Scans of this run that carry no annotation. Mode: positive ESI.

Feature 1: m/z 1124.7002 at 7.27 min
104.107 ... 7
106.047 ... 9
155.082 ... 7
184.074 ... 61
185.082 ... 8
292.778 ... 7
318.078 ... 6
341.303 ... 8
342.310 ... 19
412.242 ... 7
421.276 ... 11
521.340 ... 6
524.281 ... 7
524.371 ... 100
525.378 ... 22
526.309 ... 32
526.381 ... 13
527.319 ... 12

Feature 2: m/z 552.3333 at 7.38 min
104.107 ... 25
105.109 ... 2
184.073 ... 100
185.075 ... 4
208.952 ... 2
222.090 ... 3
240.099 ... 7
256.020 ... 2
281.999 ... 6
283.998 ... 4
296.012 ... 3
300.014 ... 5
302.006 ... 2
314.025 ... 5
330.035 ... 3
506.273 ... 3
506.360 ... 19
507.361 ... 6
521.260 ... 4
522.255 ... 3
522.283 ... 2
523.261 ... 3
524.281 ... 8
524.366 ... 26
525.260 ... 6
525.374 ... 9
526.263 ... 2
540.274 ... 3

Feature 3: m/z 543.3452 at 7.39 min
86.095 ... 9
104.107 ... 100
105.103 ... 5
133.092 ... 2
146.983 ... 11
184.073 ... 21
185.086 ... 2
341.304 ... 10
371.367 ... 2
469.247 ... 2
478.221 ... 4
487.277 ... 90
488.286 ... 5
506.321 ... 3
506.375 ... 5

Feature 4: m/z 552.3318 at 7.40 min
104.106 ... 34
105.105 ... 3
184.072 ... 100
185.074 ... 11
240.104 ... 4
243.984 ... 4
258.003 ... 4
258.057 ... 5
259.111 ... 3
267.974 ... 3
272.966 ... 4
276.000 ... 5
282.004 ... 3
283.012 ... 3
295.889 ... 4
300.017 ... 7
302.022 ... 3
314.039 ... 8
317.028 ... 5
341.302 ... 5
506.357 ... 14
507.362 ... 6
508.361 ... 3
524.251 ... 4
524.373 ... 17
525.376 ... 13
544.274 ... 3

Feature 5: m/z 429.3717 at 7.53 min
91.051 ... 5
92.060 ... 6
94.955 ... 8
104.106 ... 5
109.100 ... 6
122.070 ... 8
125.052 ... 5
133.100 ... 8
135.084 ... 5
137.095 ... 21
138.962 ... 7
150.992 ... 5
157.019 ... 5
165.059 ... 7
165.089 ... 100
166.094 ... 17
184.068 ... 6
205.122 ... 10
247.171 ... 5
375.170 ... 6
383.830 ... 5

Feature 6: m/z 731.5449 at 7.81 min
184.073 ... 69
377.264 ... 100
378.268 ... 23
379.276 ... 2

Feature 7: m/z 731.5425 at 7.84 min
184.073 ... 37
377.264 ... 100
378.269 ... 21
379.269 ... 4

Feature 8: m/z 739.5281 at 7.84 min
86.095 ... 5
109.098 ... 3
123.079 ... 4
126.055 ... 3
129.104 ... 4
157.069 ... 6
175.149 ... 4
183.049 ... 3
183.986 ... 4
184.073 ... 100
185.076 ... 27
186.080 ... 7
245.230 ... 4
263.223 ... 4
263.246 ... 4
341.261 ... 5
369.351 ... 5
377.255 ... 4
399.131 ... 7
598.326 ... 3
735.576 ... 4
739.532 ... 44

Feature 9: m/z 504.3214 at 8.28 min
63.074 ... 6
171.011 ... 6
171.105 ... 6
202.047 ... 6
263.052 ... 21
319.108 ... 40
341.030 ... 5
375.138 ... 15
375.173 ... 100
376.174 ... 20
431.238 ... 27

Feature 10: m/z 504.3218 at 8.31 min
107.086 ... 5
132.090 ... 3
262.964 ... 3
263.045 ... 15
264.049 ... 3
319.109 ... 35
320.116 ... 11
321.113 ... 3
375.106 ... 4
375.172 ... 100
376.174 ... 18
393.175 ... 5
431.236 ... 23
432.235 ... 9
463.948 ... 3
487.304 ... 7
488.296 ... 3

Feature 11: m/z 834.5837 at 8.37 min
142.028 ... 6
146.980 ... 12
166.060 ... 6
184.073 ... 100
185.081 ... 5
207.996 ... 6
268.000 ... 5
283.995 ... 11
344.758 ... 5
509.279 ... 31
510.279 ... 11
575.513 ... 9
576.505 ... 8
650.482 ... 5
651.547 ... 6
652.538 ... 6
653.590 ... 6
776.605 ... 8

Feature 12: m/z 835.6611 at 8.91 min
86.095 ... 10
146.977 ... 6
181.100 ... 5
184.074 ... 100
185.073 ... 14
206.071 ... 7
207.986 ... 5
239.228 ... 5
240.243 ... 7
268.004 ... 8
283.990 ... 8
575.529 ... 8
651.545 ... 12
652.592 ... 7
653.590 ... 9
776.584 ... 7
835.657 ... 21

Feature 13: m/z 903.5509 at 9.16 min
104.104 ... 5
119.084 ... 4
184.072 ... 23
268.003 ... 55
268.059 ... 4
269.003 ... 10
270.003 ... 4
281.995 ... 6
283.995 ... 100
284.996 ... 17
285.998 ... 8
291.010 ... 5
305.976 ... 4
313.268 ... 6
322.010 ... 22
324.033 ... 4
506.369 ... 5
534.270 ... 4
550.268 ... 5
599.504 ... 13
600.501 ... 14
602.255 ... 5
603.532 ... 23
604.532 ... 10
627.537 ... 10
628.534 ... 5
869.530 ... 5
870.512 ... 4

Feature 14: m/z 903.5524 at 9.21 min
184.071 ... 23
203.173 ... 5
220.038 ... 6
268.002 ... 60
269.006 ... 6
269.996 ... 6
282.001 ... 4
282.988 ... 4
283.999 ... 100
284.992 ... 7
305.974 ... 4
313.272 ... 8
322.014 ... 13
323.013 ... 5
324.018 ... 5
341.305 ... 5
506.359 ... 5
590.293 ... 7
591.285 ... 4
599.499 ... 15
600.514 ... 7
603.539 ... 19
604.532 ... 8
606.284 ... 4
627.522 ... 9
628.533 ... 4
629.552 ... 4
868.518 ... 5

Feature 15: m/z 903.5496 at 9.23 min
104.105 ... 14
152.066 ... 6
184.071 ... 9
206.103 ... 5
265.983 ... 6
266.009 ... 7
268.003 ... 75
268.996 ... 5
283.997 ... 100
284.998 ... 27
285.997 ... 7
303.987 ... 6
305.986 ... 11
322.015 ... 19
323.011 ... 5
533.245 ... 5
534.289 ... 5
550.264 ... 5
590.299 ... 11
592.276 ... 6
599.504 ... 19
600.501 ... 13
603.538 ... 28
604.540 ... 21
606.284 ... 10
627.539 ... 17
628.540 ... 7
882.486 ... 6

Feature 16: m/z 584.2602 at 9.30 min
211.086 ... 3
224.111 ... 2
226.102 ... 3
227.115 ... 7
240.121 ... 2
269.103 ... 4
271.109 ... 6
271.145 ... 5
272.115 ... 2
285.122 ... 3
286.128 ... 38
287.138 ... 6
288.138 ... 3
299.138 ... 100
300.144 ... 16
301.143 ... 3

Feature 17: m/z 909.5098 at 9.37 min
102.084 ... 3
104.108 ... 6
184.077 ... 8
206.053 ... 2
265.990 ... 4
266.992 ... 3
279.276 ... 3
281.961 ... 3
283.019 ... 13
283.997 ... 20
284.991 ... 7
303.984 ... 6
305.919 ... 5
305.978 ... 100
306.980 ... 21
307.979 ... 5
310.001 ... 4
322.020 ... 3
485.177 ... 3
603.533 ... 4
604.530 ... 4
605.540 ... 3
625.238 ... 3
625.510 ... 3
628.529 ... 5
629.548 ... 5
630.281 ... 3
909.507 ... 11

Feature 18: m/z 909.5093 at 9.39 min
102.094 ... 4
123.064 ... 3
184.072 ... 6
264.993 ... 4
267.999 ... 17
269.002 ... 4
283.028 ... 6
283.996 ... 20
285.005 ... 10
286.004 ... 6
303.986 ... 8
305.980 ... 100
306.984 ... 25
307.996 ... 5
322.009 ... 4
341.264 ... 4
341.314 ... 4
547.337 ... 4
585.243 ... 4
604.544 ... 3
627.545 ... 3
628.528 ... 4
629.548 ... 6
651.536 ... 4
779.759 ... 3
871.514 ... 4
906.520 ... 4
909.507 ... 15

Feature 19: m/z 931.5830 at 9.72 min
184.071 ... 21
266.995 ... 5
268.002 ... 50
269.004 ... 13
270.003 ... 5
281.983 ... 5
282.018 ... 8
283.999 ... 100
284.999 ... 11
285.992 ... 13
289.989 ... 5
304.071 ... 5
305.980 ... 32
306.979 ... 8
324.993 ... 11
326.004 ... 9
533.186 ... 5
544.219 ... 6
584.229 ... 6
590.288 ... 8
591.304 ... 6
603.530 ... 17
625.518 ... 29
626.521 ... 14
627.533 ... 5
628.606 ... 5
631.627 ... 8
638.328 ... 5

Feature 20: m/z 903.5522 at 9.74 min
104.108 ... 6
184.070 ... 16
203.182 ... 5
265.989 ... 5
266.994 ... 7
268.002 ... 59
269.003 ... 14
282.005 ... 4
283.998 ... 100
284.997 ... 15
285.998 ... 4
305.977 ... 8
322.013 ... 13
534.263 ... 7
584.235 ... 6
588.278 ... 6
590.288 ... 7
591.298 ... 6
592.264 ... 4
599.508 ... 15
600.508 ... 5
601.518 ... 5
603.531 ... 31
604.536 ... 9
605.534 ... 6
606.278 ... 7
627.543 ... 11
882.474 ... 5

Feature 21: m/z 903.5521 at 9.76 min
184.071 ... 13
268.002 ... 51
269.004 ... 8
281.982 ... 5
282.003 ... 8
283.997 ... 100
284.997 ... 20
285.996 ... 4
305.982 ... 7
313.269 ... 4
322.012 ... 16
323.005 ... 3
324.028 ... 5
506.352 ... 3
550.254 ... 3
584.240 ... 4
585.239 ... 4
590.294 ... 5
591.286 ... 5
592.272 ... 3
599.499 ... 7
600.510 ... 4
601.523 ... 6
603.534 ... 18
604.542 ... 10
606.285 ... 6
627.539 ... 9
868.534 ... 4

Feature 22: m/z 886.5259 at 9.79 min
104.108 ... 10
123.113 ... 6
184.069 ... 15
240.099 ... 7
265.987 ... 9
266.993 ... 11
268.006 ... 41
269.009 ... 9
277.215 ... 12
281.998 ... 6
283.023 ... 8
283.998 ... 100
284.995 ... 12
286.009 ... 8
305.981 ... 20
306.985 ... 8
322.013 ... 17
324.014 ... 7
341.310 ... 8
534.259 ... 6
550.243 ... 5
590.257 ... 7
592.252 ... 6
603.541 ... 11
604.538 ... 20
606.286 ... 5
627.520 ... 6
882.494 ... 5

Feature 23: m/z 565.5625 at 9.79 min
105.870 ... 6
149.027 ... 6
281.292 ... 7
282.278 ... 100
282.347 ... 5
283.276 ... 12
299.303 ... 17
300.306 ... 9
309.321 ... 12
310.311 ... 84
311.310 ... 27
327.337 ... 18
368.359 ... 6

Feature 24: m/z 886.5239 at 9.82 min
131.085 ... 5
147.908 ... 5
151.145 ... 5
172.095 ... 5
184.071 ... 9
253.211 ... 6
265.995 ... 9
266.991 ... 8
268.004 ... 46
269.009 ... 7
281.988 ... 16
283.031 ... 6
283.997 ... 100
284.968 ... 5
284.998 ... 12
292.013 ... 7
305.992 ... 5
322.013 ... 8
326.011 ... 7
396.143 ... 6
506.344 ... 5
513.249 ... 5
514.133 ... 5
583.510 ... 7
589.296 ... 7
603.532 ... 25
604.525 ... 7
788.416 ... 5

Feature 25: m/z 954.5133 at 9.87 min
121.101 ... 6
184.072 ... 100
185.076 ... 12
270.010 ... 6
284.004 ... 8
300.031 ... 5
305.985 ... 5
306.980 ... 8
309.970 ... 6
322.009 ... 7
326.056 ... 7
389.913 ... 6
405.905 ... 5
484.220 ... 5
551.034 ... 6
651.531 ... 6
786.597 ... 24
787.594 ... 10
788.602 ... 9
808.610 ... 6

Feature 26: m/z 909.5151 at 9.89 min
102.089 ... 5
184.051 ... 3
184.071 ... 4
266.983 ... 5
268.007 ... 6
269.004 ... 3
281.992 ... 3
283.020 ... 9
283.998 ... 24
284.997 ... 11
285.997 ... 4
289.971 ... 3
293.293 ... 3
303.995 ... 4
305.980 ... 100
306.986 ... 18
307.989 ... 4
322.010 ... 5
341.299 ... 3
516.197 ... 3
579.530 ... 3
602.508 ... 3
603.513 ... 3
603.544 ... 4
627.544 ... 3
628.534 ... 5
770.525 ... 3
909.515 ... 13

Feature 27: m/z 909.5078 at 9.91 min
86.098 ... 3
104.102 ... 5
109.092 ... 3
124.079 ... 3
163.150 ... 3
184.071 ... 5
224.911 ... 3
227.224 ... 2
247.166 ... 3
265.990 ... 4
267.999 ... 12
268.999 ... 3
282.000 ... 3
283.018 ... 9
283.999 ... 22
284.996 ... 6
286.000 ... 9
289.974 ... 3
303.983 ... 2
305.980 ... 100
306.982 ... 15
322.015 ... 3
325.036 ... 2
558.164 ... 3
603.522 ... 2
604.524 ... 3
630.588 ... 2
906.540 ... 3

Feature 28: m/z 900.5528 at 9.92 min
104.108 ... 8
184.073 ... 20
265.991 ... 9
266.010 ... 12
266.991 ... 7
268.002 ... 87
269.009 ... 6
281.978 ... 7
282.003 ... 10
282.998 ... 6
283.997 ... 100
285.004 ... 7
286.017 ... 8
295.221 ... 6
322.017 ... 16
506.364 ... 10
584.251 ... 8
590.292 ... 15
599.503 ... 18
600.508 ... 6
601.531 ... 6
603.527 ... 21
604.542 ... 16
627.545 ... 6
760.379 ... 8
868.509 ... 7
869.504 ... 6
882.483 ... 7

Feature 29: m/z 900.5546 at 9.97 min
184.073 ... 17
220.036 ... 12
266.007 ... 6
266.996 ... 6
268.004 ... 54
269.008 ... 6
281.986 ... 10
283.996 ... 100
285.000 ... 8
311.998 ... 5
322.014 ... 17
323.015 ... 5
544.199 ... 8
584.232 ... 12
590.297 ... 7
591.271 ... 5
592.208 ... 6
593.283 ... 5
597.484 ... 6
599.469 ... 6
599.515 ... 6
602.507 ... 7
603.530 ... 20
604.235 ... 6
604.532 ... 13
627.528 ... 6
882.490 ... 6
898.530 ... 6

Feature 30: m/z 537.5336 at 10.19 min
281.259 ... 2
281.293 ... 15
282.231 ... 3
282.276 ... 100
283.280 ... 20
299.304 ... 13
300.309 ... 5

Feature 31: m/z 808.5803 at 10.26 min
86.096 ... 3
87.091 ... 3
146.980 ... 44
164.007 ... 2
184.073 ... 100
207.997 ... 5
268.272 ... 2
271.122 ... 3
316.052 ... 3
341.304 ... 4
423.281 ... 2
465.257 ... 2
603.530 ... 5
625.518 ... 11
626.518 ... 7
627.515 ... 4
749.451 ... 2
749.505 ... 16
750.513 ... 7
750.558 ... 3
808.577 ... 13

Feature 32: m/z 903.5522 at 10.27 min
104.110 ... 8
105.115 ... 6
184.073 ... 19
238.079 ... 5
263.227 ... 9
266.002 ... 11
266.992 ... 6
268.002 ... 28
268.994 ... 10
283.958 ... 7
283.998 ... 100
285.000 ... 20
305.977 ... 11
312.251 ... 6
322.009 ... 22
324.034 ... 6
326.017 ... 5
326.057 ... 5
453.313 ... 6
534.268 ... 6
590.296 ... 9
599.518 ... 6
601.523 ... 13
603.541 ... 23
604.545 ... 15
626.545 ... 5
868.530 ... 8
869.521 ... 7

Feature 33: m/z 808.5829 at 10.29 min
95.083 ... 3
125.101 ... 5
146.982 ... 42
184.072 ... 100
185.077 ... 10
203.029 ... 3
268.264 ... 3
347.156 ... 3
354.311 ... 3
603.533 ... 6
625.516 ... 15
625.572 ... 4
626.515 ... 9
627.520 ... 5
749.377 ... 4
749.494 ... 12
750.519 ... 5
770.672 ... 4
808.576 ... 29

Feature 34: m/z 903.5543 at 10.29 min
161.142 ... 5
184.069 ... 13
239.090 ... 5
268.002 ... 46
269.003 ... 14
281.987 ... 8
282.016 ... 5
283.999 ... 100
285.001 ... 11
286.004 ... 5
305.980 ... 8
308.047 ... 6
322.011 ... 13
326.056 ... 8
341.303 ... 5
454.314 ... 6
551.260 ... 5
590.278 ... 7
597.484 ... 6
601.517 ... 9
602.523 ... 7
603.524 ... 23
604.518 ... 5
605.573 ... 5
627.529 ... 5
868.512 ... 5
886.509 ... 5
900.541 ... 6

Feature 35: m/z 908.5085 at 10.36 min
86.095 ... 6
95.087 ... 6
152.077 ... 10
203.147 ... 6
250.047 ... 7
268.004 ... 6
283.993 ... 30
284.995 ... 8
301.061 ... 6
305.976 ... 100
306.032 ... 6
306.981 ... 12
307.981 ... 10
309.974 ... 7
339.297 ... 6
357.066 ... 7
418.996 ... 6
501.139 ... 6
577.518 ... 8
601.519 ... 11
603.518 ... 6
605.520 ... 10
623.516 ... 6
624.274 ... 7
870.509 ... 10
880.877 ... 6
903.583 ... 6
908.503 ... 24

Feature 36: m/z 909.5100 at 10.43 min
257.962 ... 5
266.979 ... 6
284.001 ... 12
285.004 ... 5
289.975 ... 6
291.002 ... 6
303.980 ... 6
305.982 ... 100
430.084 ... 9
565.993 ... 5
609.557 ... 5
715.549 ... 6
791.487 ... 6
849.587 ... 5
907.550 ... 5
909.505 ... 9

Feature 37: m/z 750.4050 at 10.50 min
98.980 ... 5
182.878 ... 6
184.072 ... 24
361.273 ... 8
364.269 ... 5
365.287 ... 5
709.319 ... 14
709.372 ... 100
710.330 ... 11
710.378 ... 50
710.945 ... 5
711.381 ... 40
712.387 ... 22
713.376 ... 6

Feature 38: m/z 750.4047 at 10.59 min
184.074 ... 10
709.379 ... 100
710.268 ... 2
710.381 ... 42
711.383 ... 43
712.381 ... 12
713.378 ... 4

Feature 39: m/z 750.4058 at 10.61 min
184.071 ... 11
709.376 ... 100
710.383 ... 47
711.375 ... 55
712.381 ... 16
713.397 ... 2

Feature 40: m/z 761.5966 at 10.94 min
101.073 ... 6
146.985 ... 14
184.071 ... 100
227.026 ... 5
299.057 ... 12
703.466 ... 6

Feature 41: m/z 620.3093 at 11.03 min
211.095 ... 12
212.896 ... 11
227.966 ... 12
245.935 ... 13
332.280 ... 11
333.068 ... 55
334.065 ... 17
335.066 ... 23
372.949 ... 11
413.965 ... 16
415.980 ... 19
475.958 ... 15
475.996 ... 12
477.983 ... 24
521.218 ... 38
523.228 ... 29
524.223 ... 20
540.003 ... 100
558.031 ... 41
577.299 ... 17

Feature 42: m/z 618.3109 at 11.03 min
228.001 ... 28
315.043 ... 54
333.060 ... 91
335.062 ... 30
336.070 ... 33
393.916 ... 36
477.982 ... 66
521.194 ... 39
521.229 ... 100
522.235 ... 52
540.003 ... 30
558.028 ... 29

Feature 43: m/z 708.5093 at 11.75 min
147.115 ... 2
217.127 ... 2
233.194 ... 2
383.143 ... 2
439.145 ... 2
439.196 ... 9
440.208 ... 6
495.190 ... 3
495.264 ... 72
496.270 ... 24
497.271 ... 4
551.240 ... 5
551.328 ... 100
552.251 ... 3
552.330 ... 43
553.291 ... 3
553.341 ... 11
554.359 ... 2
607.292 ... 5
607.392 ... 95
608.397 ... 35
609.408 ... 9
663.360 ... 6
663.451 ... 56
664.367 ... 2
664.455 ... 27
665.464 ... 6
708.516 ... 3

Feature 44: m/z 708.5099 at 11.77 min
439.202 ... 12
440.202 ... 4
495.188 ... 4
495.264 ... 78
496.269 ... 25
497.267 ... 3
551.324 ... 100
552.328 ... 35
553.334 ... 9
607.391 ... 82
608.394 ... 31
609.396 ... 5
663.456 ... 47
664.458 ... 21
665.461 ... 5

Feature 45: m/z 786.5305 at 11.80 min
122.093 ... 4
123.093 ... 10
124.086 ... 54
125.088 ... 7
184.073 ... 100
185.075 ... 4
495.269 ... 8
496.264 ... 2
551.329 ... 15
552.333 ... 6
607.396 ... 11
608.402 ... 3
663.454 ... 9
664.455 ... 5
665.458 ... 2

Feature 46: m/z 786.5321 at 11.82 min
122.095 ... 2
123.092 ... 4
124.087 ... 78
125.084 ... 6
184.072 ... 100
185.075 ... 6
495.269 ... 6
551.329 ... 9
552.329 ... 5
607.389 ... 12
608.395 ... 6
663.458 ... 9
664.457 ... 6
665.461 ... 2

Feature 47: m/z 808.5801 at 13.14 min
86.095 ... 15
109.099 ... 5
113.113 ... 5
146.983 ... 100
147.985 ... 5
184.074 ... 94
202.897 ... 5
262.072 ... 4
267.270 ... 8
294.945 ... 6
361.256 ... 5
443.256 ... 5
503.330 ... 5
506.342 ... 10
603.537 ... 29
604.536 ... 9
604.581 ... 5
625.423 ... 5
625.517 ... 49
626.524 ... 26
627.503 ... 8
667.485 ... 5
749.501 ... 35
750.508 ... 13
805.586 ... 5
808.583 ... 51

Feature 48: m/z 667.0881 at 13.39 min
287.952 ... 2
335.884 ... 2
369.346 ... 3
540.003 ... 6
558.005 ... 3
558.045 ... 2
621.944 ... 10
622.031 ... 100
623.032 ... 17
624.042 ... 2
624.067 ... 3

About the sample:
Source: Mus musculus
MS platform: maXis
Study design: Mouse liver extracts from antibiotic-treated mice that were gavaged with bile acids (glycocholic, taurocholic and amino acid-conjugated cholic acids). The study looks at bile acid conjugates in the liver.
Run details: treatment: antibiotics and bile acid gavage; material: liver
Title: Antibiotic Mice Liver data
Tags: Antibiotics, Gavage, Bile acids
Accession: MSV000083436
